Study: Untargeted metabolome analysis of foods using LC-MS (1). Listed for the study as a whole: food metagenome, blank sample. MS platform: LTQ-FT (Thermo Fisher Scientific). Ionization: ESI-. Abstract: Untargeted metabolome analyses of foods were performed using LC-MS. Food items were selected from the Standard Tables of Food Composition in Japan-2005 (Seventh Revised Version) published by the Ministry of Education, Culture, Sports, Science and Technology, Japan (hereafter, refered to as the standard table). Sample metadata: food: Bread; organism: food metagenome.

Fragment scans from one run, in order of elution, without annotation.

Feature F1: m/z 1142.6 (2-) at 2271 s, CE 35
1054.5/10
1065.6/19
1066.8/4
1076.5/4
1081.0/9
1081.7/8
1087.0/19
1087.7/26
1088.5/8
1096.2/5
1097.9/5
1098.7/29
1103.6/37
1109.6/22
1120.5/100
1123.7/20
1124.5/4
1125.5/28

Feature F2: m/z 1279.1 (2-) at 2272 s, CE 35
1202.1/15
1203.1/12
1204.5/7
1214.1/9
1217.9/7
1221.7/13
1224.0/64
1225.1/10
1235.1/30
1237.2/11
1240.1/38
1246.2/39
1247.3/21
1256.5/7
1257.1/100
1261.6/13
1262.2/15
1945.8/8

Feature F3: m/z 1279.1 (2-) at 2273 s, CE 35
1199.6/5
1202.0/15
1215.3/5
1218.2/9
1221.8/6
1224.3/50
1225.4/4
1230.3/4
1235.3/30
1237.4/6
1240.1/14
1240.8/6
1246.3/38
1247.6/15
1257.3/100
1261.9/13
1262.6/7
1425.5/8

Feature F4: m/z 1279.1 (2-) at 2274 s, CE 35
1200.0/9
1202.4/17
1215.7/10
1218.5/8
1224.0/40
1224.7/53
1225.6/9
1235.4/27
1240.4/39
1246.3/46
1247.2/17
1248.3/12
1257.0/68
1257.7/100
1262.1/25
1262.7/21
1425.6/9
1977.0/17

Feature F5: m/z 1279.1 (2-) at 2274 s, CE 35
1054.4/7
1202.2/35
1203.1/7
1209.7/7
1224.2/79
1231.7/7
1235.0/28
1237.0/9
1240.0/33
1246.1/54
1247.1/10
1253.2/8
1257.1/100
1260.7/9
1262.0/24
1263.9/7
1425.7/7
1954.3/17

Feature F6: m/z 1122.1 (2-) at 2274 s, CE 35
637.3/81
638.4/23
655.3/28
918.1/34
1015.9/15
1016.5/14
1077.4/23
1078.0/19
1101.3/59
1104.5/11
1190.7/15
1304.6/12
1529.8/10
1571.8/24
1572.7/16
1588.7/100
1589.7/91
1590.8/16

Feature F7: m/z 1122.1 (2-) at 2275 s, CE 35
637.4/71
638.4/16
655.5/18
918.4/25
1016.5/16
1078.0/14
1078.6/15
1100.6/18
1101.6/37
1105.0/11
1180.8/11
1304.6/15
1571.5/22
1572.8/17
1588.7/48
1589.9/100
1590.8/19
1984.7/14

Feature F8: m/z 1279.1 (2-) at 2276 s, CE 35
1199.6/6
1202.3/15
1203.2/5
1218.3/7
1224.2/54
1225.2/14
1231.0/5
1235.1/26
1237.0/6
1240.2/28
1245.0/7
1246.3/54
1247.1/7
1248.1/6
1257.2/100
1262.1/17
1262.7/10
1425.7/5

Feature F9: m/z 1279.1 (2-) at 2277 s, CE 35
1202.0/7
1202.7/13
1203.3/9
1218.5/7
1224.5/53
1225.2/18
1235.6/33
1237.8/7
1240.8/27
1245.7/11
1246.8/39
1247.6/8
1248.4/7
1257.5/100
1258.1/25
1261.9/6
1262.6/17
1263.2/12

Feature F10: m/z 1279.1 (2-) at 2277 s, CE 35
1182.7/9
1188.7/8
1199.5/11
1202.3/13
1215.2/10
1218.2/12
1224.1/56
1224.9/15
1231.3/9
1235.0/29
1240.1/30
1246.0/45
1247.1/17
1256.4/15
1257.2/100
1260.5/9
1262.0/48
1263.7/8

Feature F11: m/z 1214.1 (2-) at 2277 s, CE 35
957.3/25
1133.0/36
1147.5/33
1151.3/22
1154.0/42
1155.0/21
1168.5/20
1176.1/28
1177.3/29
1182.9/63
1191.2/37
1192.2/100
1193.4/19
1196.1/32
1198.7/58
1199.6/21
1940.1/29
1942.1/44

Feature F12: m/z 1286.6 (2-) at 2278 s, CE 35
1206.9/5
1209.2/16
1212.8/17
1225.3/7
1231.2/54
1232.4/10
1242.2/15
1242.9/5
1247.4/17
1253.1/19
1253.7/20
1254.7/11
1264.2/88
1269.0/11
1269.8/8
1270.9/100
1271.7/22
1945.4/23

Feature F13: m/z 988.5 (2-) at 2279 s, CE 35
440.4/20
812.3/22
826.0/70
832.1/31
858.0/27
871.3/20
873.6/20
874.2/31
894.3/24
898.7/100
900.4/42
926.5/27
928.6/35
944.4/85
945.4/28
967.0/36
970.5/58
971.5/55

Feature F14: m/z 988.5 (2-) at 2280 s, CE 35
879.1/30
898.3/24
900.4/19
906.9/26
923.1/18
926.6/17
942.9/17
943.9/100
944.8/46
956.6/26
957.5/37
958.6/22
965.6/29
966.4/31
969.8/74
970.5/27
971.5/37
1951.8/59

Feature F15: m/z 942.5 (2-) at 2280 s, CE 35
854.6/17
861.9/3
867.5/3
876.7/89
881.5/2
898.4/100
899.1/32
911.5/7
913.4/4
920.5/83
924.5/2

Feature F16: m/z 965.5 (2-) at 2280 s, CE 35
514.3/19
515.6/31
819.7/19
877.3/20
884.1/80
903.4/24
907.4/43
916.9/24
920.8/27
921.4/19
933.7/35
934.5/100
935.5/38
939.8/22
943.7/29
946.8/86
947.7/75
1090.7/25

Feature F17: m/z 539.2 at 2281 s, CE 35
165.0/3
247.1/9
339.0/17
439.2/100
503.3/3
521.2/4

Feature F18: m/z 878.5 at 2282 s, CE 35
544.4/5
574.3/9
618.4/4
747.1/2
834.4/100
848.5/3
860.4/10

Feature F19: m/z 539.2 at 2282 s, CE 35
165.1/4
247.1/7
265.1/2
339.3/12
439.2/100
503.3/4
508.4/2
521.1/2

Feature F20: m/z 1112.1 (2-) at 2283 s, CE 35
701.5/3
904.2/14
961.8/5
978.8/5
999.6/7
1000.8/5
1015.6/4
1021.8/5
1059.9/4
1068.9/4
1072.8/6
1081.1/14
1081.8/16
1090.1/100
1090.7/72
1093.9/5
1094.7/13
1983.5/6

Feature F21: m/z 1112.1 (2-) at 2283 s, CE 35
903.9/9
961.7/2
978.3/2
999.9/3
1015.5/2
1021.5/3
1059.7/2
1069.2/3
1081.3/18
1082.2/3
1090.2/100
1093.6/2
1094.5/7

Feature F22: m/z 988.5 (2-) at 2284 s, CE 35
680.8/11
865.1/13
910.5/21
916.5/8
923.5/15
931.7/18
933.8/11
939.6/11
943.6/15
944.6/70
957.6/9
958.5/100
959.4/44
964.6/9
966.9/39
969.7/17
970.5/27
973.5/14

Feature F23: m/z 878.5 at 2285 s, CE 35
544.3/5
574.3/8
618.4/3
816.4/2
834.5/100
860.5/7

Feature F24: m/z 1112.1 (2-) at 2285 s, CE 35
904.2/9
962.1/2
979.2/5
999.7/6
1000.7/4
1015.6/3
1021.7/6
1050.9/2
1059.8/5
1068.7/3
1072.7/4
1081.4/28
1082.2/6
1090.0/88
1090.6/100
1091.8/3
1094.3/17
1095.2/3

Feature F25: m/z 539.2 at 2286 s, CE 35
164.9/6
247.1/8
339.1/20
377.2/2
439.2/100

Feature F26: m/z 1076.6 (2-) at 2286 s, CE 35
1054.8/100

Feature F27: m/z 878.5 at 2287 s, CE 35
464.3/3
544.3/7
545.3/5
574.3/11
575.3/8
618.4/4
619.4/3
816.6/3
817.5/3
834.5/96
835.5/100
848.7/2
857.2/2
860.5/4
861.5/6

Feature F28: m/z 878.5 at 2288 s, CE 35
544.5/6
574.3/10
618.3/3
816.5/5
834.5/100
848.5/3
860.5/8

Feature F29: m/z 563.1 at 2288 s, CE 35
353.2/41
383.1/52
413.1/12
425.2/16
443.1/78
444.2/3
455.2/4
463.1/3
473.2/100
474.1/5
485.2/6
503.2/81
504.3/6
515.3/4
527.2/8
533.2/5
545.2/43
546.3/3

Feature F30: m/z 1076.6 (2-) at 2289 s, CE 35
1054.8/100

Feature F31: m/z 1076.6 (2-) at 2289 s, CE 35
1054.6/100

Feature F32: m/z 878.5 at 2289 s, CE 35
286.3/3
544.5/4
545.4/4
574.4/7
575.3/6
618.5/3
619.4/2
717.3/2
817.5/4
834.5/58
835.5/100
849.3/3
860.6/4
861.5/8
864.2/2

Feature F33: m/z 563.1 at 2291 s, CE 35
353.1/39
383.2/39
413.2/6
425.3/13
443.1/84
444.2/5
455.2/3
463.3/3
473.1/100
474.2/3
485.3/8
503.2/70
504.2/4
515.3/4
517.1/4
533.3/3
545.2/45

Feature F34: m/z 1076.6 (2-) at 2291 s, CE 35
1046.0/2
1054.8/100

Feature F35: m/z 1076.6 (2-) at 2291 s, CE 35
1054.6/100

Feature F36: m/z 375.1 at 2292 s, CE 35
255.1/100

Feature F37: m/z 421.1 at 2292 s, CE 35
255.2/8
375.3/100

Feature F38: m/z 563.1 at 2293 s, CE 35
353.1/33
365.2/4
383.2/33
384.2/2
395.1/3
413.3/6
425.1/22
443.2/63
444.1/3
455.3/5
473.2/100
485.3/6
502.5/3
503.2/63
527.1/3
533.1/4
545.2/38

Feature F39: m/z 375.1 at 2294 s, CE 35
255.2/100

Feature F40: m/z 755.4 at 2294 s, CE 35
667.6/3
711.4/100

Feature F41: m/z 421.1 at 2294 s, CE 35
255.1/19
375.2/100
382.7/2
385.3/4
391.3/4
403.2/3

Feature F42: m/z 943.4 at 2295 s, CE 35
512.3/3
542.4/13
560.3/4
670.4/7
710.4/4
715.4/4
740.3/6
784.4/20
798.4/5
828.3/44
861.8/4
869.4/13
881.4/15
895.4/5
899.3/100
913.4/37
921.2/6
925.6/24

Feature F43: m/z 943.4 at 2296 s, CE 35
529.3/4
542.3/9
560.3/4
601.4/3
670.4/6
715.2/3
740.4/9
784.4/27
798.3/3
828.4/40
869.5/11
881.4/13
898.3/4
899.5/100
913.5/33
920.7/5
924.7/8
925.5/28

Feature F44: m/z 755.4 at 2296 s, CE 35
667.5/3
711.5/100

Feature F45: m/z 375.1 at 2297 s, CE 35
255.1/100
257.2/2

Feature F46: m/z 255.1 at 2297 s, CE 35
211.1/3
212.1/100
237.1/4
240.1/14

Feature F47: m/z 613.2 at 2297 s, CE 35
265.2/6
313.2/3
413.0/7
431.2/2
432.5/2
468.4/2
513.2/100
569.1/3
574.0/3
590.7/3
595.3/8

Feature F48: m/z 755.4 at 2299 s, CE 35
711.4/100
731.4/2

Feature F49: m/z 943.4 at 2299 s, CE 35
512.5/3
542.3/14
560.3/5
586.3/3
670.3/5
715.4/3
740.3/5
745.4/4
766.6/3
784.3/20
798.5/3
828.4/41
869.5/6
881.4/10
899.4/100
913.5/22
921.2/3
925.5/18

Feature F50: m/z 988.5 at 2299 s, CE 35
812.2/4
880.6/3
910.5/5
928.6/20
940.6/10
943.6/2
944.5/5
958.5/100
965.8/2
970.5/10

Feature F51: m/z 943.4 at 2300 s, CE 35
542.2/4
543.3/6
561.3/4
715.3/3
741.6/3
746.2/3
785.6/20
799.5/4
828.5/16
829.3/33
870.5/9
882.4/18
899.5/27
900.4/100
913.3/9
914.5/25
922.2/15
926.4/20

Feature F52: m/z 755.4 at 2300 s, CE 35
668.6/4
711.4/39
712.5/100
738.2/4

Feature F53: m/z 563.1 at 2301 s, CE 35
353.2/33
354.1/8
383.2/34
384.2/7
413.2/7
425.2/10
443.2/81
444.2/18
455.3/5
463.2/3
473.2/100
474.2/26
485.2/5
503.2/64
504.2/17
515.2/3
545.2/40
546.2/12

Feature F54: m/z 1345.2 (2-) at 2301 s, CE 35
1177.9/4
1270.3/6
1279.3/4
1286.4/3
1292.3/22
1299.0/5
1301.3/31
1305.5/2
1308.2/8
1314.1/23
1314.7/9
1320.9/4
1323.4/100
1324.5/4
1326.8/9
1327.7/12
1330.0/5
1330.7/2

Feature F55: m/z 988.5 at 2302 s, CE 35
641.4/2
832.3/2
842.5/2
880.1/3
880.7/5
900.0/3
908.5/2
910.5/5
928.6/29
940.5/6
943.0/3
943.9/4
958.0/27
958.7/100
969.9/2
970.5/16

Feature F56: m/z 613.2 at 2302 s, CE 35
265.1/2
321.3/6
413.0/6
463.2/2
513.2/100
564.5/2
567.6/2
572.5/3
578.2/5
595.0/4
595.6/2
603.3/5

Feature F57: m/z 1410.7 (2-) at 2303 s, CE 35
784.3/14
802.3/5
1277.2/5
1285.9/20
1294.4/3
1303.5/4
1374.8/3
1380.7/5
1381.3/7
1387.2/17
1389.4/6
1390.2/4
1395.9/100
1959.7/2
1970.6/2
1988.5/5
1989.2/4
1990.0/3

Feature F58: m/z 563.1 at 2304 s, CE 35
353.1/27
354.1/6
383.2/31
384.2/6
413.1/6
425.2/12
426.2/4
443.2/78
444.2/20
455.2/4
473.2/100
474.3/24
485.2/6
503.2/60
504.2/18
533.3/3
545.2/37
546.3/11

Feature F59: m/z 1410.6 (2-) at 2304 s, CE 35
784.5/20
785.3/7
802.3/5
1286.0/21
1294.2/6
1303.4/9
1308.2/6
1375.0/9
1380.9/16
1386.7/16
1387.4/31
1389.8/13
1395.6/100
1396.3/52
1959.4/5
1970.8/10
1988.8/20
1989.9/8

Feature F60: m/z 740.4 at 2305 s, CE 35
228.1/6
327.3/22
382.4/6
384.4/46
429.3/19
441.3/6
497.4/100
528.5/8
537.4/15
554.4/17
555.5/6
594.5/35
612.5/9
694.5/20
696.6/12
718.5/11
722.6/31
725.2/12
